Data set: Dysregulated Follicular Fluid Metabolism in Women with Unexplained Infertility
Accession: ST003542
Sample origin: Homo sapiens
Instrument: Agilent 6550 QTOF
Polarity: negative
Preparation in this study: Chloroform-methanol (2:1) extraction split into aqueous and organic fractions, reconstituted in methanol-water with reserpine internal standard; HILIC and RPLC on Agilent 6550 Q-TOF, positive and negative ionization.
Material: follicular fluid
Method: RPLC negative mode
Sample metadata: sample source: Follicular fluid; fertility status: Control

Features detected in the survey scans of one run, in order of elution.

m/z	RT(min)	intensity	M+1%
598.997	8.43	2.9e3	-
404.982	8.43	2.9e3	-
442.986	8.43	2.9e3	-
606.999	8.43	2.9e3	-
592.999	8.43	2.8e3	-
248.989	8.43	2.3e3	-
230.982	8.43	2.2e3	-
236.987	8.43	1.7e3	-
284.989	8.43	1.7e3	-
222.991	8.43	1.6e3	-
343.221	8.43	1.4e3	-
258.986	8.43	1.4e3	-
186.994	8.43	1.3e3	-
544.265	8.43	1.0e3	-
128.991	8.43	9.8e2	-
522.991	8.47	3.7e3	-
601.000	8.47	3.6e3	-
532.995	8.47	3.6e3	-
500.989	8.47	3.6e3	-
528.995	8.47	3.5e3	-
552.996	8.47	3.4e3	-
564.997	8.47	3.4e3	-
596.999	8.47	3.4e3	-
580.999	8.47	3.3e3	-
526.995	8.47	3.3e3	-
582.227	8.47	3.3e3	-
506.990	8.47	3.3e3	-
578.999	8.47	3.2e3	-
584.997	8.47	3.2e3	-
548.995	8.47	3.2e3	-
468.989	8.47	3.2e3	-
514.995	8.47	3.2e3	-
474.989	8.47	3.1e3	-
540.990	8.47	3.0e3	-
538.993	8.47	3.0e3	-
636.245	8.47	3.0e3	-
588.998	8.47	2.9e3	-
508.991	8.47	2.9e3	-
422.986	8.47	2.9e3	-
784.464	8.47	2.9e3	-
576.999	8.47	2.9e3	-
611.002	8.47	2.8e3	-
492.991	8.47	2.8e3	-
638.245	8.47	2.8e3	-
616.998	8.47	2.7e3	-
622.999	8.47	2.7e3	-
625.003	8.47	2.7e3	-
620.999	8.47	2.7e3	-
574.997	8.47	2.6e3	-
374.987	8.47	2.3e3	-
646.266	8.47	2.1e3	-
270.976	8.47	2.1e3	-
290.984	8.47	2.0e3	-
977.547	8.47	1.8e3	-
699.003	8.47	1.6e3	-
256.985	8.47	1.4e3	-
182.983	8.47	1.3e3	-
142.988	8.47	1.2e3	-
234.990	8.47	1.2e3	-
615.001	8.53	3.5e3	-
572.992	8.53	3.3e3	-
612.999	8.53	3.1e3	-
465.268	8.53	3.0e3	-
609.002	8.53	2.6e3	-
655.008	8.53	2.5e3	-
667.011	8.53	2.1e3	-
244.980	8.53	1.8e3	-
656.304	8.53	1.5e3	-
300.255	8.53	1.1e3	-
475.292	8.53	1.0e3	-
629.006	8.64	3.2e3	-
570.997	8.64	3.1e3	-
631.004	8.64	3.0e3	-
590.998	8.64	2.9e3	-
544.997	8.64	2.8e3	-
627.003	8.64	2.8e3	-
524.990	8.64	2.8e3	-
594.999	8.64	2.8e3	-
542.995	8.64	2.7e3	-
492.299	8.64	1.6e3	-
236.984	8.64	1.6e3	-
604.997	8.68	3.5e3	-
544.996	8.68	2.8e3	-
397.268	8.68	2.8e3	-
641.004	8.68	2.7e3	-
677.005	8.68	2.6e3	-
512.993	8.74	3.1e3	-
633.003	8.74	3.0e3	-
602.998	8.74	2.9e3	-
448.983	8.74	2.9e3	-
649.003	8.74	2.7e3	-
760.467	8.74	2.1e3	-
999.619	8.74	1.9e3	-
484.283	8.74	1.5e3	-
619.001	8.78	3.6e3	-
647.005	8.78	3.0e3	-
634.999	8.78	3.0e3	-
503.284	8.78	3.0e3	-
645.005	8.78	2.7e3	-
663.003	8.78	2.7e3	-
643.003	8.78	2.6e3	-
679.007	8.78	2.6e3	-
409.288	8.78	1.9e3	-
816.558	8.78	1.7e3	-
301.210	8.78	1.6e3	-
792.559	8.78	1.4e3	-
766.544	8.78	1.2e3	-
480.992	8.85	3.2e3	-
637.000	8.85	3.2e3	-
661.005	8.85	2.8e3	-
659.006	8.85	2.7e3	-
657.003	8.85	2.6e3	-
691.011	8.85	2.3e3	-
830.487	8.85	2.1e3	53
703.012	8.85	2.0e3	-
312.247	8.85	1.9e3	-
651.005	8.92	3.0e3	-
665.008	8.92	2.7e3	-
520.995	8.92	2.6e3	-
673.008	8.92	2.4e3	-
689.009	8.92	2.3e3	-
639.000	8.97	2.8e3	-
629.000	8.97	2.7e3	-
693.007	8.97	2.6e3	-
685.006	8.97	2.2e3	-
385.226	8.97	2.0e3	-
413.294	8.97	1.8e3	-
842.574	9.04	2.7e3	64
359.226	9.04	2.7e3	-
441.245	9.04	2.4e3	-
818.576	9.04	2.0e3	-
931.599	9.04	1.5e3	-
774.551	9.13	3.3e3	-
683.006	9.13	2.8e3	-
701.006	9.13	2.6e3	-
697.008	9.13	2.4e3	-
671.007	9.13	2.4e3	-
695.005	9.13	2.4e3	-
371.251	9.13	2.3e3	-
323.163	9.13	2.1e3	-
798.550	9.13	2.0e3	-
707.006	9.13	2.0e3	-
725.012	9.13	2.0e3	-
669.004	9.17	2.9e3	-
654.999	9.17	2.6e3	-
675.007	9.17	2.4e3	-
653.002	9.17	2.4e3	-
667.001	9.17	2.4e3	-
719.003	9.17	2.2e3	-
386.230	9.17	2.1e3	-
717.007	9.17	2.0e3	-
409.285	9.17	2.0e3	-
699.006	9.17	2.0e3	-
236.990	9.17	1.7e3	-
711.010	9.26	2.4e3	-
485.281	9.26	2.4e3	-
733.009	9.26	2.3e3	-
713.006	9.26	2.1e3	-
747.013	9.26	1.9e3	-
735.012	9.26	1.8e3	-
737.016	9.26	1.8e3	-
643.276	9.26	1.4e3	-
462.291	9.31	3.5e3	-
681.006	9.31	2.7e3	-
640.997	9.31	2.3e3	-
709.009	9.31	2.2e3	-
729.009	9.31	2.1e3	-
362.995	9.31	2.1e3	-
230.986	9.31	2.1e3	-
306.989	9.31	2.0e3	-
477.314	9.31	2.0e3	-
721.014	9.31	1.9e3	-
458.993	9.31	1.8e3	-
424.993	9.31	1.8e3	-
767.015	9.31	1.7e3	-
423.302	9.31	1.7e3	-
759.012	9.31	1.6e3	-
363.203	9.38	3.5e3	-
624.292	9.38	3.3e3	-
373.266	9.38	3.3e3	-
102.953	9.38	3.0e3	-
634.322	9.38	2.7e3	-
365.212	9.38	2.6e3	-
571.280	9.38	2.6e3	-
497.287	9.38	2.2e3	-
751.009	9.38	2.1e3	-
425.319	9.38	2.1e3	-
413.288	9.38	2.0e3	-
370.988	9.38	1.9e3	-
745.010	9.38	1.7e3	-
426.986	9.38	1.7e3	-
140.991	9.38	1.7e3	-
551.373	9.38	1.6e3	-
479.327	9.42	3.2e3	-
538.259	9.42	2.6e3	-
448.991	9.42	2.6e3	-
354.293	9.42	2.6e3	-
451.289	9.42	2.6e3	-
383.135	9.42	2.6e3	-
385.324	9.42	2.5e3	-
314.987	9.42	2.5e3	-
232.979	9.42	2.4e3	-
318.990	9.42	2.4e3	-
457.228	9.42	2.2e3	-
715.008	9.42	2.2e3	-
153.864	9.42	2.1e3	-
705.007	9.42	2.1e3	-
442.996	9.42	1.9e3	-
757.016	9.42	1.9e3	-
394.990	9.42	1.9e3	-
550.341	9.42	1.7e3	-
776.566	9.42	1.7e3	-
763.016	9.42	1.5e3	-
381.272	9.50	3.3e3	-
433.227	9.50	3.2e3	-
218.025	9.50	2.8e3	-
446.075	9.50	2.8e3	-
540.995	9.50	2.1e3	-
441.347	9.50	2.1e3	-
312.989	9.50	1.9e3	-
597.293	9.50	1.9e3	-
272.988	9.50	1.6e3	-
417.293	9.58	3.7e3	-
405.293	9.58	2.2e3	-
570.996	9.58	2.1e3	-
236.987	9.58	2.0e3	-
731.005	9.58	1.8e3	-
368.308	9.58	1.8e3	-
783.017	9.58	1.5e3	-
327.282	9.62	2.6e3	-
351.282	9.62	2.3e3	-
338.993	9.62	2.0e3	-
388.246	9.62	1.6e3	-
485.372	9.72	2.8e3	-
407.308	9.72	2.8e3	-
395.309	9.72	2.3e3	-
425.252	9.76	3.1e3	-
369.326	9.76	2.3e3	-
332.988	9.76	2.1e3	-
711.002	9.76	2.0e3	-
224.993	9.76	1.9e3	-
749.013	9.76	1.7e3	-
687.251	9.83	3.1e3	-
366.990	9.83	2.5e3	-
300.990	9.83	2.4e3	-
440.990	9.83	2.4e3	-
276.987	9.83	2.3e3	-
456.993	9.83	2.3e3	-
755.012	9.83	2.1e3	-
727.005	9.83	2.0e3	-
551.378	9.83	2.0e3	-
487.330	9.88	3.3e3	-
280.985	9.88	2.8e3	-
415.217	9.88	2.6e3	-
418.991	9.88	2.5e3	-
673.000	9.88	2.3e3	-
272.992	9.88	2.2e3	-
386.991	9.88	2.1e3	-
680.998	9.88	2.1e3	-
262.993	9.88	2.1e3	-
320.987	9.88	2.0e3	-
353.205	9.95	3.4e3	-
395.342	9.95	3.3e3	-
407.344	9.95	3.3e3	-
395.252	9.95	3.0e3	-
309.272	9.95	3.0e3	-
503.334	9.95	2.7e3	-
318.984	9.95	2.6e3	-
518.111	9.95	2.6e3	-
330.984	9.95	2.5e3	-
218.987	9.95	2.4e3	-
408.989	9.95	2.4e3	-
268.985	9.95	2.3e3	-
326.987	9.95	2.2e3	-
404.993	9.95	2.2e3	-
262.989	9.95	2.1e3	-
428.990	9.95	2.1e3	-
464.994	9.95	2.1e3	-
779.006	9.95	1.8e3	-
226.989	9.95	1.8e3	-
520.115	10.01	2.9e3	-
970.692	10.01	2.9e3	-
574.338	10.01	2.5e3	-
583.368	10.01	2.5e3	-
434.989	10.01	2.5e3	-
580.390	10.01	2.4e3	-
524.995	10.01	2.4e3	-
438.990	10.01	2.3e3	-
384.990	10.01	2.3e3	-
506.997	10.01	2.2e3	-
529.348	10.01	2.2e3	-
218.984	10.01	2.2e3	-
382.994	10.01	2.2e3	-
397.150	10.01	2.2e3	-
394.989	10.01	2.1e3	-
154.988	10.01	2.1e3	-
795.005	10.01	2.0e3	-
260.993	10.01	2.0e3	-
833.008	10.01	1.9e3	-
797.006	10.01	1.9e3	-
721.002	10.01	1.9e3	-
759.001	10.01	1.8e3	-
827.008	10.01	1.8e3	-
186.994	10.01	1.8e3	-
242.981	10.06	3.5e3	-
552.302	10.06	3.4e3	-
341.262	10.06	2.9e3	-
298.987	10.06	2.8e3	-
302.985	10.06	2.8e3	-
398.990	10.06	2.7e3	-
158.842	10.06	2.7e3	-
278.986	10.06	2.5e3	-
450.997	10.06	2.3e3	-
348.992	10.06	2.2e3	-
328.987	10.06	2.1e3	-
364.992	10.06	2.1e3	-
688.997	10.06	2.1e3	-
865.007	10.06	1.9e3	-
819.009	10.06	1.8e3	-
857.006	10.06	1.8e3	-
801.005	10.06	1.7e3	-
180.985	10.12	3.5e3	-
286.986	10.12	3.4e3	-
228.986	10.12	3.0e3	-
248.989	10.12	3.0e3	-
178.989	10.12	2.6e3	-
362.991	10.12	2.6e3	-
284.990	10.12	2.5e3	-
252.986	10.12	2.5e3	-
198.803	10.12	2.3e3	-
232.982	10.12	2.3e3	-
490.992	10.12	2.3e3	-
486.996	10.12	2.2e3	-
282.983	10.12	2.1e3	-
526.991	10.12	1.9e3	-
621.001	10.12	1.9e3	-
185.870	10.12	1.9e3	-
140.991	10.12	1.7e3	-
605.427	10.18	3.6e3	-
400.992	10.18	2.6e3	-
378.988	10.18	2.6e3	-
354.988	10.18	2.6e3	-
356.989	10.18	2.5e3	-
230.982	10.18	2.5e3	-
583.447	10.18	2.4e3	-
246.992	10.18	2.3e3	-
426.992	10.18	2.2e3	-
573.002	10.18	2.2e3	-
514.995	10.18	2.1e3	-
424.988	10.18	2.1e3	-
258.990	10.18	2.1e3	-
452.990	10.18	2.1e3	-
214.989	10.18	2.0e3	-
196.806	10.18	2.0e3	-
847.007	10.18	2.0e3	-
919.003	10.18	1.8e3	-
943.010	10.18	1.8e3	-
538.988	10.18	1.8e3	-
905.003	10.18	1.8e3	-
667.500	10.23	3.9e3	-
598.388	10.23	3.6e3	-
679.446	10.23	3.1e3	-
497.357	10.23	2.8e3	-
482.995	10.23	2.2e3	-
522.994	10.23	2.1e3	-
558.995	10.23	2.0e3	-
130.989	10.23	2.0e3	-
414.989	10.23	2.0e3	-
883.011	10.23	2.0e3	-
608.420	10.30	3.1e3	-
651.419	10.30	2.8e3	-
947.156	10.30	2.3e3	-
653.429	10.36	3.5e3	-
297.236	10.36	2.3e3	-
274.988	10.36	1.8e3	-
663.436	10.44	2.9e3	-
590.999	10.44	1.8e3	-
156.891	10.44	1.5e3	-
219.021	10.49	3.5e3	-
625.490	10.49	3.3e3	-
481.416	10.49	2.7e3	-
217.028	10.49	2.3e3	-
262.031	10.49	2.3e3	-
610.998	10.49	1.6e3	-
681.459	10.59	3.7e3	-
218.025	10.59	3.5e3	-
691.480	10.59	3.3e3	-
683.459	10.59	2.2e3	-
290.981	10.59	2.1e3	-
350.992	10.59	2.0e3	-
575.001	10.59	1.9e3	-
709.003	10.59	1.4e3	-
634.435	10.64	3.5e3	-
567.340	10.64	3.1e3	-
619.461	10.64	3.1e3	-
507.429	10.64	2.9e3	-
306.989	10.64	2.4e3	-
384.985	10.64	2.2e3	-
154.894	10.64	2.0e3	-
310.989	10.64	2.0e3	-
